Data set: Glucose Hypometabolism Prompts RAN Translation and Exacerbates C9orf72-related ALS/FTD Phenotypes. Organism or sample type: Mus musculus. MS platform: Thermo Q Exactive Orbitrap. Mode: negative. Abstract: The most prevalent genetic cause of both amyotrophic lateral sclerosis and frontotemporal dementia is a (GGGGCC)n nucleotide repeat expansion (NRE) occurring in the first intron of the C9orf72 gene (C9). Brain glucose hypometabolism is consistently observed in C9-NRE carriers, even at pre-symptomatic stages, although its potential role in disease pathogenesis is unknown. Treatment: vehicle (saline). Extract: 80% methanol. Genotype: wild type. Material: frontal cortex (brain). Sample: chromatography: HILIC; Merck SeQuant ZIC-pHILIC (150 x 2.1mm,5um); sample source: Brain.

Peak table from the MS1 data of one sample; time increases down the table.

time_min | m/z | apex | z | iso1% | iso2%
8.90 | 323.065 | 6.6e4 | - | - | -
8.90 | 110.985 | 6.5e4 | - | - | -
8.90 | 288.996 | 4.9e4 | - | - | -
8.90 | 190.008 | 4.0e4 | - | - | -
8.90 | 152.996 | 3.7e4 | - | - | -
8.90 | 423.054 | 3.5e4 | - | - | -
8.90 | 475.036 | 3.1e4 | - | - | -
8.90 | 282.999 | 2.7e4 | - | - | -
8.90 | 431.031 | 2.5e4 | - | - | -
8.90 | 180.030 | 1.9e4 | - | - | -
8.92 | 267.025 | 2.7e5 | 1 | 9 | -
8.92 | 137.035 | 2.2e5 | - | - | -
8.92 | 157.014 | 6.8e4 | - | - | -
8.92 | 375.070 | 5.9e4 | - | - | -
8.92 | 168.078 | 5.6e4 | - | - | -
8.92 | 395.047 | 5.5e4 | - | - | -
8.92 | 289.007 | 2.2e4 | - | - | -
8.92 | 335.012 | 1.9e4 | - | - | -
8.94 | 514.941 | 5.8e4 | - | - | -
8.94 | 418.954 | 2.5e4 | - | - | -
8.94 | 141.011 | 2.5e4 | - | - | -
8.94 | 134.865 | 1.8e4 | - | - | -
8.96 | 173.093 | 2.7e5 | 1 | 8 | -
8.96 | 367.101 | 7.8e4 | - | - | -
8.96 | 250.057 | 2.3e4 | - | - | -
8.98 | 157.036 | 2.3e5 | - | - | -
8.98 | 381.067 | 2.8e4 | - | - | -
8.98 | 255.096 | 2.2e4 | - | - | -
8.98 | 163.015 | 2.0e4 | - | - | -
9.00 | 155.046 | 2.2e5 | 1 | 8 | -
9.00 | 329.018 | 1.7e5 | - | - | -
9.00 | 173.082 | 4.5e4 | - | - | -
9.00 | 158.126 | 1.7e4 | - | - | -
9.03 | 135.971 | 2.2e5 | - | - | -
9.03 | 122.025 | 1.5e5 | - | - | -
9.03 | 315.039 | 6.3e4 | - | - | -
9.03 | 363.023 | 3.7e4 | - | - | -
9.03 | 118.969 | 1.7e4 | - | - | -
9.05 | 217.048 | 1.3e5 | - | - | -
9.05 | 285.045 | 4.3e4 | - | - | -
9.05 | 345.015 | 3.2e4 | - | - | -
9.05 | 358.923 | 3.1e4 | - | - | -
9.07 | 125.900 | 6.8e4 | - | - | -
9.07 | 135.031 | 6.5e4 | - | - | -
9.07 | 316.034 | 5.7e4 | 1 | 34 | -
9.07 | 202.969 | 5.3e4 | - | - | -
9.07 | 241.093 | 4.8e4 | - | - | -
9.07 | 219.045 | 4.2e4 | - | - | -
9.07 | 272.972 | 4.1e4 | - | - | -
9.07 | 127.897 | 3.3e4 | - | - | -
9.07 | 119.039 | 3.2e4 | - | - | -
9.07 | 149.945 | 3.0e4 | - | - | -
9.07 | 141.023 | 2.9e4 | - | - | -
9.07 | 128.040 | 2.7e4 | - | - | -
9.07 | 244.067 | 2.7e4 | - | - | -
9.09 | 307.070 | 2.2e5 | 1 | 9 | -
9.09 | 125.991 | 1.6e5 | - | - | -
9.09 | 315.003 | 1.4e5 | - | - | -
9.09 | 206.994 | 8.8e4 | - | - | -
9.09 | 79.957 | 5.5e4 | - | - | -
9.09 | 283.035 | 3.6e4 | - | - | -
9.09 | 321.043 | 2.8e4 | - | - | -
9.09 | 142.014 | 2.7e4 | - | - | -
9.09 | 406.902 | 2.5e4 | - | - | -
9.11 | 300.953 | 1.7e5 | - | - | -
9.11 | 124.987 | 1.6e5 | - | - | -
9.11 | 299.955 | 1.6e5 | 1 | 19 | -
9.11 | 125.028 | 9.0e4 | - | - | -
9.11 | 147.946 | 6.1e4 | - | - | -
9.11 | 106.981 | 5.4e4 | - | - | -
9.11 | 335.065 | 4.9e4 | - | - | -
9.11 | 108.996 | 4.2e4 | - | - | -
9.11 | 301.023 | 3.0e4 | - | - | -
9.11 | 384.118 | 2.7e4 | - | - | -
9.11 | 201.088 | 2.3e4 | - | - | -
9.11 | 141.056 | 2.2e4 | - | - | -
9.11 | 141.012 | 2.2e4 | - | - | -
9.11 | 212.835 | 2.1e4 | - | - | -
9.11 | 154.026 | 1.8e4 | - | - | -
9.13 | 454.911 | 9.0e4 | 1 | 21 | -
9.13 | 141.011 | 3.0e4 | - | - | -
9.13 | 114.031 | 2.8e4 | - | - | -
9.13 | 119.030 | 2.7e4 | - | - | -
9.13 | 214.833 | 2.4e4 | - | - | -
9.13 | 141.061 | 1.7e4 | - | - | -
9.15 | 239.040 | 4.7e4 | - | - | -
9.15 | 254.961 | 3.9e4 | - | - | -
9.15 | 143.021 | 3.7e4 | - | - | -
9.18 | 383.114 | 1.8e5 | - | - | -
9.18 | 365.075 | 1.1e5 | 1 | 17 | -
9.18 | 127.076 | 6.5e4 | - | - | -
9.18 | 319.096 | 2.2e4 | - | - | -
9.18 | 465.117 | 2.1e4 | - | - | -
9.18 | 96.987 | 2.0e4 | - | - | -
9.18 | 174.077 | 1.9e4 | - | - | -
9.20 | 170.833 | 3.4e4 | - | - | -
9.20 | 168.836 | 2.5e4 | - | - | -
9.20 | 245.043 | 2.3e4 | - | - | -
9.20 | 418.901 | 2.2e4 | - | - | -
9.20 | 158.989 | 1.9e4 | - | - | -
9.22 | 246.981 | 4.4e4 | - | - | -
9.22 | 363.093 | 3.6e4 | - | - | -
9.22 | 340.924 | 3.4e4 | - | - | -
9.22 | 387.026 | 2.6e4 | - | - | -
9.22 | 89.029 | 2.2e4 | - | - | -
9.22 | 391.020 | 2.0e4 | - | - | -
9.24 | 243.027 | 3.9e4 | - | - | -
9.24 | 263.012 | 3.7e4 | - | - | -
9.26 | 286.912 | 1.2e5 | - | - | -
9.26 | 267.072 | 9.7e4 | - | - | -
9.26 | 336.898 | 5.8e4 | 1 | 26 | -
9.26 | 288.909 | 4.9e4 | - | - | -
9.26 | 209.934 | 4.1e4 | - | - | -
9.26 | 205.083 | 3.7e4 | - | - | -
9.26 | 258.921 | 3.3e4 | - | - | -
9.26 | 352.104 | 2.7e4 | - | - | -
9.26 | 185.057 | 2.0e4 | - | - | -
9.26 | 171.041 | 2.0e4 | - | - | -
9.26 | 310.956 | 1.7e4 | - | - | -
9.26 | 192.066 | 1.7e4 | - | - | -
9.28 | 122.025 | 1.5e5 | - | - | -
9.28 | 276.931 | 4.2e4 | - | - | -
9.28 | 328.964 | 4.0e4 | - | - | -
9.28 | 198.008 | 2.8e4 | - | - | -
9.28 | 159.102 | 2.3e4 | - | - | -
9.28 | 260.772 | 2.3e4 | - | - | -
9.28 | 234.921 | 2.2e4 | - | - | -
9.28 | 199.097 | 2.1e4 | - | - | -
9.28 | 336.964 | 1.8e4 | - | - | -
9.28 | 234.983 | 1.8e4 | - | - | -
9.28 | 153.056 | 1.7e4 | - | - | -
9.31 | 232.924 | 2.4e5 | - | - | -
9.31 | 194.906 | 2.3e5 | - | - | -
9.31 | 173.957 | 2.0e5 | 1 | 19 | -
9.31 | 210.931 | 1.6e5 | - | - | -
9.31 | 154.947 | 1.4e5 | - | - | -
9.31 | 215.837 | 1.2e5 | - | - | -
9.31 | 310.902 | 8.0e4 | - | - | -
9.31 | 292.946 | 7.0e4 | - | - | -
9.31 | 89.003 | 6.8e4 | - | - | -
9.31 | 442.962 | 5.9e4 | - | - | -
9.31 | 440.947 | 5.8e4 | - | - | -
9.31 | 233.978 | 5.1e4 | - | - | -
9.31 | 378.847 | 5.0e4 | - | - | -
9.31 | 195.906 | 4.0e4 | - | - | -
9.31 | 234.976 | 3.9e4 | - | - | -
9.31 | 233.924 | 3.1e4 | - | - | -
9.31 | 262.769 | 3.1e4 | - | - | -
9.31 | 292.891 | 2.9e4 | - | - | -
9.31 | 287.911 | 2.3e4 | - | - | -
9.31 | 346.974 | 2.0e4 | - | - | -
9.31 | 198.954 | 2.0e4 | - | - | -
9.31 | 256.236 | 1.8e4 | - | - | -
9.33 | 228.000 | 1.1e5 | - | - | -
9.33 | 381.031 | 9.7e4 | - | - | -
9.33 | 364.985 | 7.1e4 | - | - | -
9.33 | 272.883 | 6.4e4 | - | - | -
9.33 | 389.985 | 2.1e4 | - | - | -
9.33 | 251.041 | 2.0e4 | - | - | -
9.33 | 246.041 | 1.9e4 | - | - | -
9.33 | 100.985 | 1.8e4 | - | - | -
9.33 | 321.080 | 1.7e4 | - | - | -
9.35 | 404.938 | 1.6e5 | - | - | -
9.35 | 161.009 | 1.5e5 | - | - | -
9.35 | 174.954 | 1.2e5 | - | - | -
9.35 | 401.057 | 7.4e4 | - | - | -
9.35 | 234.999 | 6.1e4 | - | - | -
9.35 | 382.995 | 4.2e4 | - | - | -
9.35 | 447.971 | 4.0e4 | - | - | -
9.35 | 362.969 | 3.9e4 | - | - | -
9.35 | 253.093 | 3.7e4 | - | - | -
9.35 | 431.104 | 3.6e4 | - | - | -
9.35 | 480.123 | 3.0e4 | - | - | -
9.35 | 317.002 | 2.8e4 | - | - | -
9.35 | 250.986 | 2.4e4 | - | - | -
9.37 | 170.997 | 2.9e5 | - | - | -
9.37 | 393.080 | 2.8e5 | 1 | 16 | -
9.37 | 327.012 | 1.9e5 | - | - | -
9.37 | 305.081 | 1.9e5 | 1 | 12 | -
9.37 | 275.054 | 1.6e5 | - | - | -
9.37 | 164.039 | 1.3e5 | - | - | -
9.37 | 383.047 | 1.3e5 | 1 | 17 | -
9.37 | 300.870 | 1.3e5 | - | - | -
9.37 | 300.921 | 1.1e5 | - | - | -
9.37 | 390.981 | 9.4e4 | - | - | -
9.37 | 372.970 | 7.7e4 | - | - | -
9.37 | 369.993 | 7.6e4 | - | - | -
9.37 | 146.025 | 7.0e4 | - | - | -
9.37 | 277.051 | 6.0e4 | - | - | -
9.37 | 217.836 | 5.6e4 | - | - | -
9.37 | 188.905 | 5.3e4 | - | - | -
9.37 | 302.000 | 4.3e4 | - | - | -
9.37 | 279.099 | 3.8e4 | - | - | -
9.37 | 436.113 | 3.4e4 | - | - | -
9.37 | 429.088 | 2.6e4 | - | - | -
9.39 | 116.035 | 2.8e5 | - | - | -
9.39 | 217.083 | 2.4e5 | 1 | 10 | -
9.39 | 137.986 | 1.1e5 | - | - | -
9.39 | 398.119 | 1.1e5 | - | - | -
9.39 | 253.009 | 6.5e4 | - | - | -
